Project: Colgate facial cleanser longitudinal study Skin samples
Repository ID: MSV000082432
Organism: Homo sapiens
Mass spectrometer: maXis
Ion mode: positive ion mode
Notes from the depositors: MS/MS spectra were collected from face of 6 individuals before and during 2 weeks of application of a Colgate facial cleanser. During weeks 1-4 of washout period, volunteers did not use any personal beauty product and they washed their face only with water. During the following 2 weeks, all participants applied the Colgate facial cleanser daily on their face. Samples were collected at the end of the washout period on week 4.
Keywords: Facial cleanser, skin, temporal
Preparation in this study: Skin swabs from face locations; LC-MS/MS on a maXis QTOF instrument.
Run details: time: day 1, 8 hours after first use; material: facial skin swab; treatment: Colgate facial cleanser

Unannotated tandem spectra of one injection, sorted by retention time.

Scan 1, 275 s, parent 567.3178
99.0466 [295]
115.9548 [244]
126.0960 [234]
188.0804 [234]
193.1245 [251]
237.0896 [254]
251.1297 [451]
293.1114 [241]
307.0903 [237]
308.1580 [247]
309.1644 [278]
351.1790 [291]
532.3392 [241]
564.3188 [393]
564.3748 [474]
565.2958 [701]
565.3608 [999]
565.4103 [325]

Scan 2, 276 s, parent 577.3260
107.0812 [116]
109.0656 [121]
118.0897 [123]
169.1195 [116]
177.0620 [129]
188.0906 [150]
226.1500 [174]
231.1715 [130]
235.1307 [121]
265.1344 [181]
295.1541 [150]
319.1791 [154]
365.1497 [119]
387.2234 [121]
451.3251 [118]
575.2404 [318]
575.3226 [571]
577.3279 [999]

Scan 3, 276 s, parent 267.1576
110.0630 [384]
119.0769 [452]
161.1423 [480]
165.1635 [509]
181.1251 [605]
223.1397 [711]
231.1006 [596]
233.1895 [413]
248.8746 [346]
249.1366 [413]
249.1838 [999]
251.0110 [480]
251.1812 [144]
251.2126 [922]
251.2455 [615]
265.1404 [442]
265.1893 [548]
265.2938 [163]

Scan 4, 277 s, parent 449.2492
166.1092 [310]
193.1276 [298]
227.1776 [231]
231.1534 [369]
263.2230 [261]
289.1740 [276]
303.1441 [257]
312.2511 [253]
332.1874 [268]
341.0940 [265]
345.2428 [253]
353.2414 [298]
429.2560 [369]
431.2614 [328]
447.2374 [432]
447.2811 [451]
447.3215 [268]
449.2542 [999]

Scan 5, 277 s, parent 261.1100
181.0646 [36]
189.1533 [88]
201.0822 [102]
225.1909 [80]
227.1581 [57]
261.1118 [999]

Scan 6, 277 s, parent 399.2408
99.0429 [212]
113.0588 [109]
125.0930 [120]
129.0552 [118]
147.1186 [109]
153.0821 [118]
159.1214 [143]
189.1113 [218]
193.1193 [153]
207.1271 [132]
211.1326 [999]
212.1313 [182]
227.1254 [107]
243.1885 [116]
275.2037 [120]
364.1817 [134]
380.2991 [146]
399.2360 [430]

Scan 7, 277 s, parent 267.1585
97.0258 [596]
113.0964 [616]
119.0766 [582]
125.0956 [424]
137.0600 [342]
148.1181 [349]
153.1320 [452]
167.1093 [349]
169.1262 [506]
185.0494 [376]
185.1360 [479]
206.1652 [568]
215.1640 [582]
227.1989 [527]
231.1278 [486]
249.1547 [999]
251.1585 [575]
265.1370 [500]

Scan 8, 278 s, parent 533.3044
161.0710 [371]
165.1012 [682]
175.1183 [360]
194.1093 [382]
275.2171 [420]
307.1341 [399]
307.1636 [393]
323.2342 [420]
373.2009 [589]
387.2112 [415]
419.2596 [819]
420.2728 [502]
452.2363 [377]
475.3082 [410]
477.1771 [404]
531.2612 [513]
531.2919 [999]
531.3643 [437]

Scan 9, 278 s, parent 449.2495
109.0658 [270]
167.0406 [270]
182.1313 [299]
195.1374 [273]
196.0588 [211]
223.1043 [299]
247.0836 [237]
249.1632 [208]
258.1408 [233]
259.1596 [332]
261.1668 [259]
296.2065 [270]
317.1301 [208]
431.2103 [241]
433.2581 [379]
447.2183 [419]
447.2711 [390]
449.2500 [999]

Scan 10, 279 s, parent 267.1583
99.0407 [431]
101.0627 [988]
113.0934 [874]
161.0266 [568]
171.1125 [999]
179.1468 [795]
195.0482 [556]
206.1194 [545]
214.1313 [500]
223.1217 [636]
233.1906 [420]
239.1561 [761]
250.1498 [636]
250.1777 [568]
251.1579 [500]
251.1861 [579]
256.2515 [749]
265.1376 [647]

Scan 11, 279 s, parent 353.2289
83.0530 [176]
99.0471 [185]
123.0871 [234]
128.0833 [188]
161.0983 [224]
167.1060 [351]
175.1080 [185]
184.0721 [279]
210.1137 [147]
223.1249 [156]
261.2334 [149]
283.1180 [156]
317.1790 [164]
333.2040 [253]
337.2264 [180]
351.2112 [604]
351.2466 [234]
353.2286 [999]

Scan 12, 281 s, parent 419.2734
113.0593 [392]
125.0996 [403]
127.0788 [363]
137.0999 [363]
188.1339 [386]
211.1308 [414]
229.1353 [448]
233.1158 [573]
245.1390 [738]
246.1427 [357]
287.1475 [403]
344.1424 [505]
361.2305 [386]
370.1193 [392]
383.2559 [363]
387.1456 [357]
399.2475 [568]
417.2572 [999]

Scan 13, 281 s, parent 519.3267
124.0460 [390]
155.1033 [355]
184.0703 [395]
207.0836 [365]
233.0805 [550]
249.1515 [370]
265.0983 [395]
283.1365 [525]
287.1616 [380]
333.1630 [645]
341.1911 [455]
401.2532 [370]
421.2249 [370]
483.3282 [355]
485.3093 [380]
489.2556 [355]
503.3243 [400]
517.2972 [999]

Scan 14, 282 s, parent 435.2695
209.1001 [33]
219.1052 [27]
229.1494 [29]
243.1448 [28]
253.1436 [38]
291.1618 [38]
319.1787 [39]
335.1843 [66]
336.2020 [30]
379.2189 [27]
399.2402 [35]
404.1476 [30]
415.2737 [30]
417.2573 [39]
418.2607 [29]
433.2563 [170]
433.3215 [27]
435.2750 [999]

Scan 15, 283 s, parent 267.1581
99.0832 [670]
101.0624 [975]
111.0701 [576]
115.0789 [705]
123.1179 [870]
127.0732 [682]
157.0963 [999]
183.1146 [200]
195.1139 [470]
196.1028 [658]
209.1103 [822]
221.1905 [587]
245.0418 [259]
249.1534 [270]
251.1905 [858]
251.2220 [494]

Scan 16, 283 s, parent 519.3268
127.0728 [70]
153.0898 [60]
166.1217 [55]
184.0692 [63]
191.1549 [99]
211.1300 [59]
218.0979 [55]
229.1102 [68]
253.1543 [67]
280.1580 [71]
293.1611 [60]
293.1799 [96]
342.0156 [64]
375.2502 [57]
378.2300 [60]
505.5085 [59]
517.3025 [449]
519.3195 [999]

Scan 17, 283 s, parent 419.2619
181.0571 [132]
221.1870 [125]
227.1208 [298]
228.1261 [145]
241.1614 [123]
249.1599 [180]
261.1165 [121]
273.0996 [130]
277.1778 [140]
349.1710 [136]
376.0858 [127]
379.1943 [149]
399.2342 [316]
400.2423 [189]
401.2669 [285]
402.2734 [127]
417.2362 [307]
419.2598 [999]

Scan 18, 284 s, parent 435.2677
131.0751 [58]
137.0494 [66]
165.0802 [57]
183.1019 [117]
184.1006 [54]
234.1159 [51]
267.0895 [52]
274.1752 [56]
275.1472 [79]
317.1760 [51]
335.1859 [58]
335.2362 [63]
348.2225 [59]
351.2103 [72]
416.2817 [59]
417.2969 [58]
433.2485 [269]
435.2699 [999]

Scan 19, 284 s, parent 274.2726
111.0843 [118]
149.0907 [97]
175.1499 [109]
179.0182 [127]
191.1156 [157]
201.1672 [102]
217.1130 [99]
230.2576 [102]
231.1806 [143]
235.1179 [106]
274.2766 [999]

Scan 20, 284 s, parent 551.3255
95.0456 [115]
99.0472 [198]
127.1088 [147]
165.0846 [127]
225.1293 [131]
241.1581 [158]
251.1319 [196]
275.1612 [120]
295.1460 [120]
335.1823 [142]
336.2028 [167]
349.2039 [188]
395.1863 [134]
526.9876 [123]
533.3218 [124]
549.3057 [411]
549.3489 [320]
551.3303 [999]

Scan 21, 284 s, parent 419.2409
121.0638 [289]
141.0975 [276]
148.1139 [254]
174.1567 [337]
189.1210 [272]
203.1416 [307]
209.1242 [263]
228.1218 [280]
233.0764 [315]
236.1158 [254]
249.1137 [259]
304.1409 [280]
311.1403 [272]
319.1602 [263]
335.2023 [254]
379.1607 [307]
417.2065 [486]
417.2458 [999]

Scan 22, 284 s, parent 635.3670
132.0995 [273]
159.1184 [211]
205.0725 [213]
207.0954 [302]
227.0709 [211]
245.1446 [304]
307.1190 [221]
333.1735 [276]
335.1747 [258]
351.2168 [250]
364.2102 [216]
387.2230 [200]
433.2404 [245]
519.3119 [198]
619.3362 [234]
633.2991 [513]
633.3524 [304]
635.3758 [999]

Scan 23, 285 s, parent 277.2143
88.0739 [726]
121.0978 [564]
123.0787 [444]
151.1106 [803]
159.1189 [427]
170.1201 [444]
177.1673 [615]
179.0693 [512]
179.1063 [504]
185.1375 [546]
192.0063 [606]
201.1604 [555]
205.0818 [470]
219.1754 [999]
249.0681 [470]
259.2111 [487]
261.1815 [512]
266.1139 [589]

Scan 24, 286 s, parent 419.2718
167.0725 [97]
205.0806 [112]
219.0965 [100]
236.0977 [92]
249.1095 [105]
286.1501 [110]
291.1634 [103]
311.1679 [92]
319.1018 [105]
321.2101 [132]
323.2058 [93]
375.2542 [107]
376.2285 [150]
385.2754 [110]
403.2988 [157]
417.1939 [168]
417.2541 [289]
419.2770 [999]

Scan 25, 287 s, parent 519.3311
97.0658 [53]
134.0350 [60]
165.0918 [50]
191.1083 [86]
200.1451 [57]
201.1282 [51]
211.1312 [50]
227.1639 [50]
233.1138 [49]
237.0990 [59]
246.1520 [77]
275.1690 [67]
277.0872 [50]
301.1418 [50]
348.2238 [50]
517.2809 [185]
517.3135 [281]
519.3291 [999]

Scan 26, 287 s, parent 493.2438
113.0951 [121]
119.0840 [135]
121.1079 [84]
165.0846 [72]
175.1451 [82]
189.1219 [93]
205.1142 [76]
211.1342 [68]
231.1397 [90]
253.1346 [95]
293.1990 [105]
305.1810 [82]
331.1844 [105]
455.3085 [95]
457.2895 [103]
475.3054 [96]
491.2831 [440]
493.2370 [999]

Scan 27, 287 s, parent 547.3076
165.0883 [400]
171.1033 [404]
219.0450 [391]
227.1290 [999]
245.1324 [417]
285.1310 [460]
337.1043 [517]
337.1986 [395]
355.2036 [886]
371.1319 [426]
387.1862 [565]
387.2168 [830]
387.2419 [678]
511.2779 [795]
529.3008 [695]
529.3330 [495]
545.2646 [478]
545.3358 [591]

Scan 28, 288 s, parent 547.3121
143.0944 [388]
158.0257 [398]
217.1110 [601]
227.1283 [574]
245.1323 [403]
246.1414 [375]
341.1878 [610]
355.2214 [504]
359.2145 [764]
373.2325 [495]
387.2107 [999]
387.2419 [736]
388.2207 [694]
415.2449 [722]
529.3006 [606]
530.3107 [477]
545.3287 [875]
545.3710 [648]

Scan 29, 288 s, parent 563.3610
125.0962 [173]
171.1491 [122]
191.1484 [147]
207.1473 [125]
222.1276 [156]
251.1193 [125]
281.1431 [124]
293.1949 [147]
343.2245 [165]
349.1656 [141]
379.2090 [124]
392.2635 [133]
448.2782 [207]
487.3209 [164]
505.2938 [165]
542.3240 [136]
561.3477 [534]
563.3675 [999]

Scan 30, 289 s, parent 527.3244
128.0924 [428]
141.0908 [487]
178.1020 [364]
179.0849 [344]
193.1113 [325]
209.1096 [374]
227.0692 [340]
227.1277 [330]
234.1139 [374]
251.1559 [399]
293.1982 [394]
369.2180 [374]
437.3254 [561]
467.2599 [463]
471.2517 [350]
510.3172 [325]
525.2786 [999]
525.3195 [674]

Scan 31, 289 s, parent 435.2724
111.0396 [74]
125.1017 [97]
163.0498 [95]
167.1067 [101]
173.1299 [95]
210.0931 [85]
221.1436 [75]
227.1389 [92]
265.1635 [110]
275.1597 [87]
333.2047 [95]
335.1835 [228]
375.2073 [77]
403.2375 [132]
405.2103 [108]
415.2696 [77]
433.2617 [603]
435.2678 [999]

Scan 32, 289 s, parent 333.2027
101.0586 [419]
105.0319 [284]
149.0653 [490]
163.1146 [309]
197.1090 [367]
201.1511 [309]
203.1155 [438]
205.0855 [412]
211.0950 [516]
215.1387 [438]
233.1490 [445]
249.1175 [296]
286.0885 [367]
292.1942 [400]
295.2310 [264]
303.1675 [432]
317.2629 [490]
331.1792 [999]

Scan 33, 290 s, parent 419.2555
99.0782 [239]
109.0637 [235]
113.0599 [231]
175.0784 [290]
181.1253 [243]
183.1018 [216]
201.0892 [282]
201.1312 [259]
208.0686 [243]
249.1534 [247]
263.1578 [235]
283.2149 [219]
295.2266 [376]
297.1863 [227]
331.2313 [290]
417.1625 [294]
417.2633 [999]
417.6965 [266]

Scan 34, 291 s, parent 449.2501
125.0972 [202]
167.0659 [202]
173.1025 [218]
177.0859 [186]
179.1095 [246]
191.1415 [450]
207.1387 [177]
227.1535 [270]
233.1178 [221]
250.1438 [180]
251.1705 [207]
263.1688 [314]
274.1181 [194]
291.1595 [169]
333.1662 [237]
414.2360 [268]
447.2607 [355]
449.2488 [999]

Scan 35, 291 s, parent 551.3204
177.0931 [263]
217.1473 [286]
221.1135 [235]
229.1577 [197]
230.1584 [194]
283.1584 [222]
307.1530 [289]
333.2058 [243]
369.1978 [197]
375.2000 [212]
419.2283 [227]
433.2750 [212]
515.3049 [225]
531.3030 [238]
549.2962 [810]
549.3367 [889]
549.3773 [437]
551.3152 [999]

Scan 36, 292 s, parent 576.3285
109.1016 [680]
157.0940 [612]
227.1214 [562]
250.1164 [618]
263.1934 [556]
291.2071 [749]
317.1701 [593]
333.2111 [943]
335.2093 [581]
377.2248 [999]
383.2029 [525]
417.2273 [718]
461.2348 [693]
539.3184 [587]
557.3063 [961]
573.3044 [905]
573.3771 [705]
574.2849 [712]

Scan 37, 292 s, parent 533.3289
104.0927 [198]
184.0749 [291]
213.1165 [278]
227.1463 [329]
285.1451 [178]
296.2398 [189]
320.1812 [205]
333.2303 [176]
335.2328 [191]
355.2245 [254]
369.2448 [202]
373.2432 [316]
387.2580 [236]
516.3516 [387]
517.3519 [265]
531.1633 [245]
531.3207 [283]
533.3312 [999]

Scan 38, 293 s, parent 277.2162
91.0516 [248]
135.0751 [149]
139.1068 [280]
165.1945 [142]
176.0690 [131]
177.1602 [974]
178.1681 [259]
189.0433 [223]
189.1620 [170]
191.1065 [163]
203.1219 [138]
219.1571 [156]
232.1291 [131]
253.0028 [152]
257.2052 [358]
259.1413 [216]
259.2194 [159]
277.2195 [999]

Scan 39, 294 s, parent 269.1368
97.0979 [74]
104.1151 [77]
113.0985 [132]
123.1144 [77]
139.0174 [84]
146.0947 [141]
157.0001 [121]
174.1054 [97]
191.0971 [87]
211.1985 [80]
229.2095 [370]
247.2536 [111]
251.1512 [87]
251.2313 [260]
253.1789 [64]
265.0589 [142]
267.1535 [166]
269.1369 [999]

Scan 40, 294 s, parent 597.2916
147.1187 [58]
197.0740 [61]
205.1181 [80]
231.0620 [73]
239.1642 [69]
245.1861 [66]
278.1873 [58]
309.2028 [80]
327.1900 [89]
338.2357 [68]
349.2463 [68]
385.2455 [61]
409.1833 [108]
460.2802 [59]
501.1669 [72]
594.3393 [70]
595.3444 [165]
597.2957 [999]

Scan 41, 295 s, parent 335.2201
95.0878 [566]
109.0982 [375]
149.0604 [440]
149.1307 [362]
155.0957 [467]
159.0692 [355]
177.0958 [638]
180.0018 [355]
183.0965 [322]
209.1585 [434]
213.1571 [440]
223.0910 [329]
249.1362 [421]
271.1790 [335]
289.1855 [375]
293.2047 [322]
318.1897 [506]
333.2120 [999]

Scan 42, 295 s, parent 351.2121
107.0877 [151]
123.0862 [125]
127.0059 [123]
127.0799 [138]
141.0953 [147]
146.1064 [110]
157.0448 [123]
167.1060 [112]
179.1104 [115]
187.1281 [119]
229.1008 [154]
242.0326 [134]
243.1288 [134]
290.1576 [117]
333.2052 [173]
349.1952 [221]
349.2197 [175]
351.2136 [999]

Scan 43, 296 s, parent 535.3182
104.1219 [201]
127.0825 [188]
143.1239 [164]
184.0735 [220]
245.0636 [150]
307.1832 [179]
335.1818 [279]
393.2320 [164]
403.2396 [209]
417.2425 [170]
418.2321 [153]
434.2530 [155]
475.2535 [157]
517.3104 [297]
519.3482 [179]
532.3514 [225]
533.3076 [999]
533.3708 [458]

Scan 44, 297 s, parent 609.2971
107.0442 [369]
145.1044 [603]
151.0768 [412]
161.0588 [423]
189.0191 [385]
194.1154 [385]
219.1006 [597]
221.1171 [467]
245.2030 [467]
250.0549 [407]
387.1414 [450]
397.2237 [450]
451.2312 [402]
471.2484 [396]
606.3378 [467]
606.3729 [673]
607.3041 [554]
607.3571 [999]

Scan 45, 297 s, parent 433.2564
93.0729 [114]
128.0750 [160]
133.0857 [101]
174.0920 [106]
193.1194 [125]
210.1440 [107]
211.1343 [119]
217.0806 [95]
261.1465 [120]
277.0581 [107]
291.1923 [149]
293.2248 [100]
342.2187 [104]
368.2378 [95]
379.0263 [101]
414.1696 [112]
431.2413 [161]
433.2535 [999]

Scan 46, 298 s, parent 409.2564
97.0634 [521]
121.1041 [478]
127.1095 [718]
153.1048 [530]
173.1457 [735]
175.0304 [513]
177.1165 [521]
183.1421 [615]
219.1505 [598]
227.0144 [530]
227.1306 [581]
247.1625 [504]
279.1258 [888]
393.2490 [999]
393.3030 [470]
407.2041 [649]
407.2256 [564]
407.2676 [982]

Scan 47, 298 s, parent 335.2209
83.0506 [81]
93.0660 [62]
100.0829 [63]
121.0958 [56]
156.1099 [52]
197.1197 [49]
201.1631 [55]
219.1370 [58]
223.0890 [59]
224.1117 [50]
241.1853 [56]
259.1724 [52]
271.1663 [47]
275.1798 [65]
277.2133 [77]
333.1691 [159]
333.2001 [172]
335.2179 [999]

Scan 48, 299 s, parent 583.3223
125.0958 [999]
193.0829 [372]
199.1160 [453]
213.1182 [494]
228.1808 [403]
243.1767 [443]
249.1229 [408]
267.1708 [428]
272.1440 [382]
287.1659 [453]
289.1349 [372]
323.1925 [377]
335.2178 [673]
395.2133 [428]
409.2239 [367]
415.2498 [459]
581.3260 [367]
581.3584 [474]

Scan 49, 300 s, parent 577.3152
107.0524 [277]
197.1149 [314]
213.1104 [314]
249.1478 [344]
249.1631 [310]
268.1959 [277]
273.1766 [296]
335.2157 [273]
339.1477 [348]
363.2068 [378]
365.1320 [310]
377.2327 [363]
399.2643 [310]
415.2195 [430]
419.2383 [296]
463.2594 [284]
574.3214 [322]
575.3366 [999]

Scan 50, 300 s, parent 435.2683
123.0406 [60]
123.0788 [63]
125.1023 [81]
133.1027 [58]
197.0534 [64]
199.1175 [62]
220.1859 [75]
245.1924 [71]
249.2254 [72]
288.1636 [67]
309.1731 [61]
320.1906 [61]
333.2074 [62]
417.2765 [86]
426.2757 [56]
431.0647 [60]
433.2586 [664]
435.2701 [999]

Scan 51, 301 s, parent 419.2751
96.0541 [81]
121.0909 [78]
154.1017 [79]
159.1112 [102]
179.1118 [85]
184.0694 [123]
189.1097 [86]
191.1114 [85]
211.0468 [85]
229.1509 [97]
236.1351 [92]
343.2483 [97]
357.2124 [80]
376.9894 [79]
400.2801 [78]
417.2232 [192]
417.2643 [430]
419.2719 [999]

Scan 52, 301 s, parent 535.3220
125.1025 [139]
167.1094 [124]
177.0551 [127]
177.0916 [190]
191.1048 [137]
205.0901 [120]
249.1451 [171]
275.1205 [113]
289.1795 [123]
290.1411 [149]
333.2106 [127]
351.2203 [152]
393.2291 [162]
417.2210 [231]
435.2752 [188]
532.2773 [150]
533.3061 [999]
535.3232 [683]

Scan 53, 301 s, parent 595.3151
179.0749 [49]
179.1087 [51]
193.1142 [67]
193.1723 [51]
208.0943 [59]
209.0761 [51]
279.1502 [61]
281.1368 [83]
291.1595 [49]
296.0748 [56]
383.2811 [64]
390.2349 [57]
407.2011 [59]
435.2281 [155]
451.1192 [55]
543.2971 [53]
593.3359 [187]
595.3111 [999]

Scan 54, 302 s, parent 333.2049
131.0873 [60]
135.1203 [125]
163.0311 [57]
207.1388 [71]
209.1103 [55]
211.0386 [86]
218.1224 [62]
223.0822 [79]
224.1317 [95]
245.0716 [84]
253.2021 [60]
299.1416 [54]
314.1523 [71]
315.2392 [60]
316.2371 [105]
317.1852 [72]
323.6618 [81]
333.2074 [999]

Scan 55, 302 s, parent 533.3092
97.0578 [126]
189.1354 [119]
209.0801 [134]
225.1325 [136]
239.1346 [121]
288.6987 [171]
291.1502 [149]
307.1851 [121]
319.1806 [148]
335.1768 [193]
356.2087 [176]
382.1918 [151]
388.1766 [137]
480.3177 [124]
530.3502 [293]
531.2914 [387]
531.3555 [290]
533.3129 [999]

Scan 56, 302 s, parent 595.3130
189.0896 [186]
209.1495 [193]
230.1538 [203]
242.1438 [252]
259.1574 [275]
277.1369 [193]
305.1731 [219]
307.1902 [229]
337.2090 [198]
340.1360 [193]
383.2130 [180]
421.2359 [224]
557.2914 [249]
577.3361 [191]
592.3084 [219]
593.3267 [633]
593.3584 [562]
595.3098 [999]

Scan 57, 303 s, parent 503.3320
118.0919 [110]
205.0907 [139]
207.1035 [114]
209.0775 [108]
227.1454 [125]
267.1581 [131]
277.1549 [131]
289.1799 [124]
354.1725 [165]
401.2878 [110]
419.2819 [134]
427.2103 [124]
443.2620 [113]
484.2877 [114]
485.3022 [176]
501.2721 [216]
501.3161 [409]
503.3268 [999]

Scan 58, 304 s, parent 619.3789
169.0974 [158]
176.9560 [214]
191.1049 [236]
205.1217 [158]
237.1456 [153]
249.1573 [193]
295.0802 [182]
333.2359 [182]
349.1968 [267]
352.2833 [187]
375.2090 [151]
391.2466 [165]
413.9832 [187]
460.2424 [167]
473.3017 [173]
539.9999 [251]
559.3496 [193]
617.3618 [999]

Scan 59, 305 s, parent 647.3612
83.0160 [452]
127.0781 [679]
149.0665 [618]
159.1137 [508]
168.1131 [811]
203.1041 [458]
216.1139 [464]
217.1510 [458]
270.1261 [497]
307.1433 [855]
333.2029 [535]
337.0972 [999]
349.1978 [491]
415.2339 [751]
459.2468 [933]
627.3140 [486]
645.3513 [773]
645.4051 [657]

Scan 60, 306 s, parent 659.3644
163.1099 [312]
171.0996 [210]
173.0945 [224]
189.1127 [283]
227.1255 [999]
245.1499 [276]
265.1438 [354]
266.1447 [224]
415.2334 [364]
435.2368 [288]
471.2572 [526]
531.2954 [204]
605.3311 [312]
623.3337 [588]
624.3364 [285]
639.3334 [260]
641.3406 [273]
657.3597 [400]
